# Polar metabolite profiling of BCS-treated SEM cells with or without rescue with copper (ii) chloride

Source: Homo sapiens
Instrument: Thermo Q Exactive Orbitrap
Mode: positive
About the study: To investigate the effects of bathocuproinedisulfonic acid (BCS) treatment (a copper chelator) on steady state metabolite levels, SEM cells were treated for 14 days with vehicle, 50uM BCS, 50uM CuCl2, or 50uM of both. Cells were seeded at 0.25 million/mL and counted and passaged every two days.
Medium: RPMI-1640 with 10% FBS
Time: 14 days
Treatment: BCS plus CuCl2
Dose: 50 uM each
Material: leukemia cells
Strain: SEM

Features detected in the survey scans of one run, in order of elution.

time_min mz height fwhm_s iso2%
1.90 728.517 4.4e5 9 -
1.90 843.657 4.3e5 18 -
1.90 397.177 4.1e5 7 -
1.90 125.000 4.1e5 18 -
1.90 297.241 3.7e5 12 -
1.90 255.123 3.5e5 10 -
1.90 692.517 3.5e5 6 -
1.90 78.503 3.1e5 10 -
1.90 184.070 3.1e5 12 -
1.90 556.300 2.9e5 6 -
1.92 284.221 6.4e5 9 -
1.92 279.231 6.3e5 13 -
1.92 275.112 5.9e5 7 -
1.92 221.117 5.0e5 10 -
1.92 811.662 4.8e5 15 -
1.92 501.115 4.2e5 12 -
1.92 209.117 4.0e5 13 -
1.92 870.686 3.9e5 16 -
1.92 331.001 3.6e5 20 -
1.92 159.065 3.6e5 15 -
1.92 729.586 3.2e5 12 -
1.92 235.169 3.1e5 16 -
1.92 810.674 3.0e5 10 -
1.92 277.216 3.0e5 18 -
1.92 86.066 2.8e5 10 -
1.92 379.294 2.5e5 6 -
1.94 368.242 5.0e5 13 -
1.94 549.978 4.9e5 9 -
1.94 387.192 4.9e5 9 -
1.94 343.187 4.8e5 9 -
1.94 664.525 4.8e5 13 -
1.94 307.226 4.8e5 13 -
1.94 337.236 4.6e5 10 -
1.94 306.125 4.3e5 12 -
1.94 237.112 4.2e5 9 -
1.94 267.195 4.1e5 12 -
1.94 554.285 4.1e5 7 -
1.94 275.200 3.6e5 12 -
1.94 721.552 3.4e5 15 -
1.94 287.236 2.7e5 9 -
